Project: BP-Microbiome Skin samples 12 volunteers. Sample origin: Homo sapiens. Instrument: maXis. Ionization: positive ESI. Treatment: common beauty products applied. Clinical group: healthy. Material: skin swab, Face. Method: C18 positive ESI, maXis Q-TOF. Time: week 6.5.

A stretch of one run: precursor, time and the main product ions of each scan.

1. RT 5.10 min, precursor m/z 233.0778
98.988=0.41|174.883=0.52|192.948=0.45|197.152=0.50|211.939=0.29|216.961=0.42|217.107=0.22|233.080=1.00

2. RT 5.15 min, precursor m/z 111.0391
88.019=1.00|99.012=0.77

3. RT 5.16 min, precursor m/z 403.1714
95.092=0.15|151.063=0.12|181.091=0.13|189.080=0.14|193.922=0.11|198.953=0.15|209.889=0.04|224.185=0.14|234.158=0.12|249.084=0.09|258.205=0.12|260.963=0.08|261.072=0.11|277.214=0.09|336.939=0.06|337.260=0.10|349.137=0.04|360.298=0.09|367.242=0.11|374.225=0.05|379.857=0.07|385.188=0.08|387.215=0.10|401.119=0.08|401.239=0.15|403.177=1.00

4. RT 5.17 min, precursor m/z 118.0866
104.295=0.22|118.088=1.00

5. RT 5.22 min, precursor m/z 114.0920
113.036=0.15|113.845=0.08|114.092=1.00|114.138=0.10

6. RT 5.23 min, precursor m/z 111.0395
79.018=0.36|80.910=0.49|87.003=0.40|96.011=0.37|97.027=1.00|99.014=0.38|100.031=0.35

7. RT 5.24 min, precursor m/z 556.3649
97.065=0.21|118.088=0.29|125.097=0.30|146.096=0.26|147.133=0.35|193.081=0.22|199.099=0.21|199.144=0.20|223.156=0.22|227.165=0.25|228.131=0.23|231.098=0.26|247.208=0.24|249.150=0.23|270.172=1.00|270.206=0.21|335.193=0.22|363.133=0.33|364.134=0.21|377.833=0.27|397.280=0.28|420.967=0.26|457.124=0.23|503.350=0.23|523.347=0.26|537.282=0.24|537.402=0.25|554.397=0.25

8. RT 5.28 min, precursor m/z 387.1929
109.102=0.26|132.989=0.38|154.101=0.22|175.018=0.79|176.015=0.29|188.157=0.53|191.103=0.30|209.115=0.22|215.108=0.38|225.189=0.28|227.042=0.25|231.074=0.34|239.213=0.19|268.265=0.26|275.070=0.27|317.289=0.24|323.995=0.35|329.222=0.20|331.125=1.00|331.187=0.22|332.140=0.20|362.993=0.16|367.171=0.31|368.140=0.24|370.202=0.40|383.177=0.18|385.246=0.28|387.197=0.96

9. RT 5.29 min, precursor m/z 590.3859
80.946=0.39|107.967=0.41|129.080=0.52|131.091=0.54|147.078=0.48|165.128=0.53|189.108=0.58|189.167=0.38|201.067=0.46|225.094=0.55|227.128=0.73|235.102=0.39|245.141=1.00|245.190=0.50|289.156=0.40|294.208=0.44|301.067=0.46|370.221=0.53|385.259=0.72|479.145=0.42|500.246=0.38|511.082=0.41|517.366=0.57|522.357=0.45|556.340=0.49|575.312=0.44|576.347=0.49|587.450=0.50

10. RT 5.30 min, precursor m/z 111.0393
90.528=0.51|97.026=0.38|98.513=0.37|99.013=0.43|99.530=1.00

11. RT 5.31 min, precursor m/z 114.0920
94.046=0.28|97.028=0.25|114.094=1.00

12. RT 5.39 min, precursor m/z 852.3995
98.886=0.15|193.125=0.13|217.137=0.12|290.263=0.13|299.934=0.13|336.290=0.15|345.188=0.12|371.347=0.19|387.239=0.15|393.306=0.13|394.309=0.31|406.204=0.17|414.815=0.13|435.262=0.25|437.195=1.00|438.194=0.50|438.264=0.13|439.191=0.13|439.268=0.12|496.230=0.13|508.304=0.17|518.782=0.14|561.817=0.17|765.350=0.12|765.432=0.12|781.099=0.12|807.985=0.24|819.330=0.13

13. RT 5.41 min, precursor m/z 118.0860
118.086=1.00|118.172=0.04|118.393=0.07

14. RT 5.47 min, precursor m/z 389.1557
95.086=0.36|132.984=0.09|139.108=0.33|143.106=0.39|149.028=0.45|151.078=0.19|183.044=0.25|183.135=0.31|186.131=0.31|257.149=0.25|283.194=0.33|311.125=0.26|318.228=0.36|323.155=0.29|323.959=0.04|334.833=0.33|337.231=0.31|343.204=0.24|351.213=0.24|368.017=0.26|369.231=0.28|370.799=0.15|371.212=0.20|379.690=0.40|383.142=0.29|387.276=0.25|389.157=1.00

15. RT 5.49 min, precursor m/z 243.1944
111.086=0.23|137.092=0.32|142.094=0.32|151.115=0.40|164.148=0.51|165.089=0.42|189.163=0.34|207.154=0.23|207.175=0.41|225.180=0.33|243.192=1.00

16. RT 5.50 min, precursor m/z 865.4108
109.065=0.68|235.157=1.00|241.145=0.57|243.103=0.62|243.162=0.68|263.119=0.64|268.151=0.74|309.130=0.74|324.181=0.63|353.141=0.61|353.201=0.72|401.203=0.70|425.237=0.59|472.251=0.68|493.202=0.51|505.324=0.58|519.199=0.55|536.882=0.72|539.192=0.59|572.836=0.79|609.042=0.55|712.434=0.59|760.370=0.55|788.093=0.55|801.330=0.57|862.412=0.55|862.452=0.53|862.628=0.53

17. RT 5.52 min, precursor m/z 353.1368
129.032=0.30|216.063=0.43|244.932=0.28|258.077=0.40|261.226=0.32|273.253=0.28|286.832=0.27|293.125=0.37|293.203=0.38|311.164=0.55|313.314=0.48|319.228=0.38|334.782=0.23|335.255=0.37|351.145=0.43|351.252=0.30|351.298=0.34|353.133=1.00

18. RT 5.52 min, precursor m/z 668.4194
127.075=0.40|149.057=0.57|157.151=0.60|163.110=0.44|201.149=0.48|210.157=0.48|239.170=0.36|325.241=0.41|326.202=1.00|339.121=0.44|353.141=0.39|354.135=0.40|365.189=0.37|368.796=0.44|399.246=0.46|401.278=0.51|403.212=0.40|425.121=0.36|425.380=0.60|449.105=0.38|463.248=0.37|503.327=0.39|561.313=0.41|612.057=0.54|616.546=0.52|631.388=0.42|649.879=0.36|665.413=0.47

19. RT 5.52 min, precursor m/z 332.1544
95.085=0.28|105.037=0.28|116.158=0.29|135.067=0.39|141.129=0.35|148.988=1.00|149.060=0.88|149.132=0.35|150.058=0.36|163.138=0.26|166.997=0.20|173.097=0.30|174.145=0.30|189.107=0.23|189.129=0.29|193.157=0.29|196.137=0.30|213.139=0.33|217.139=0.24|232.209=0.21|234.249=0.24|269.268=0.20|271.265=0.29|279.233=0.19|281.237=0.31|296.223=0.28|313.278=0.33|330.312=0.29

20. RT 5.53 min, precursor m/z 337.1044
84.082=0.10|98.100=0.09|113.129=0.09|148.090=0.10|151.097=0.09|219.133=0.05|239.195=0.07|245.978=0.08|279.220=0.08|290.215=0.05|300.253=0.06|303.244=0.07|306.876=0.11|314.842=0.09|319.154=0.10|319.217=0.06|335.157=0.08|335.226=0.09|335.331=0.08|337.104=1.00

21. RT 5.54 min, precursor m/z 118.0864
105.762=0.14|118.087=1.00

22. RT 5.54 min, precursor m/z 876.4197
111.041=0.27|117.055=0.26|120.956=0.25|156.079=0.23|174.121=0.34|217.106=0.25|223.177=0.26|289.145=0.34|290.144=0.26|309.126=0.22|311.125=1.00|312.164=0.23|324.188=0.28|359.136=0.23|365.153=0.22|383.138=0.22|414.454=0.28|461.081=0.30|537.231=0.26|577.275=0.23|589.290=0.23|593.220=0.25|593.278=0.27|595.323=0.26|611.258=0.36|681.284=0.23|790.320=0.22|876.426=0.51

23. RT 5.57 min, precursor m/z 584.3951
113.095=0.18|118.088=0.20|122.109=0.16|145.100=0.19|149.064=0.18|159.103=0.17|177.127=0.15|207.148=0.16|236.139=0.24|239.121=0.15|262.162=0.20|264.019=0.14|284.187=1.00|285.157=0.15|285.187=0.35|286.189=0.15|293.220=0.18|296.158=0.15|301.146=0.16|301.209=0.17|303.212=0.19|337.092=0.16|347.193=0.17|446.337=0.15|521.325=0.17|533.336=0.19|549.311=0.14|569.348=0.17

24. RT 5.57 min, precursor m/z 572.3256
81.033=0.57|99.046=0.49|120.959=0.49|123.080=0.54|151.115=0.35|155.109=0.35|169.126=0.35|173.131=0.51|177.127=0.58|183.100=0.52|207.105=0.60|211.150=0.53|215.149=0.41|229.150=0.57|245.134=0.41|253.142=0.36|261.111=0.36|289.145=0.50|290.144=0.49|291.137=0.39|293.210=0.59|303.192=0.48|307.151=1.00|337.099=0.40|340.106=0.36|497.116=0.43|509.272=0.40|534.305=0.50

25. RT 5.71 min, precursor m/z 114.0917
97.028=0.23|114.092=1.00

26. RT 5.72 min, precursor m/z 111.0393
74.974=0.62|87.003=0.08|88.021=0.30|91.102=0.32|97.026=0.74|99.014=0.22|100.029=0.36|111.041=1.00

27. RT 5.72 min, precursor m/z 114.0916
113.066=0.18|114.091=1.00|114.148=0.04

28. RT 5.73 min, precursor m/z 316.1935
85.067=0.31|95.092=0.35|97.097=0.20|105.033=0.59|109.060=0.24|125.162=0.34|127.075=0.32|127.111=0.36|149.060=1.00|167.144=0.27|169.160=0.31|187.144=0.32|191.113=0.20|195.169=0.26|201.124=0.24|207.168=0.27|225.118=0.31|235.205=0.28|235.748=0.14|246.222=0.22|264.239=0.20|278.221=0.23|279.233=0.15|281.250=0.27|285.181=0.22|297.247=0.25|299.255=0.27|310.852=0.37

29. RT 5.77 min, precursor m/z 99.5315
83.667=0.36|97.542=0.48|99.533=1.00

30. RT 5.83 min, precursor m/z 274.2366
101.022=0.30|108.085=0.26|153.174=0.16|219.210=0.34|235.044=0.42|237.222=0.48|239.127=0.27|250.885=0.34|255.215=0.42|256.203=0.46|257.211=1.00|257.238=0.42|269.070=0.33
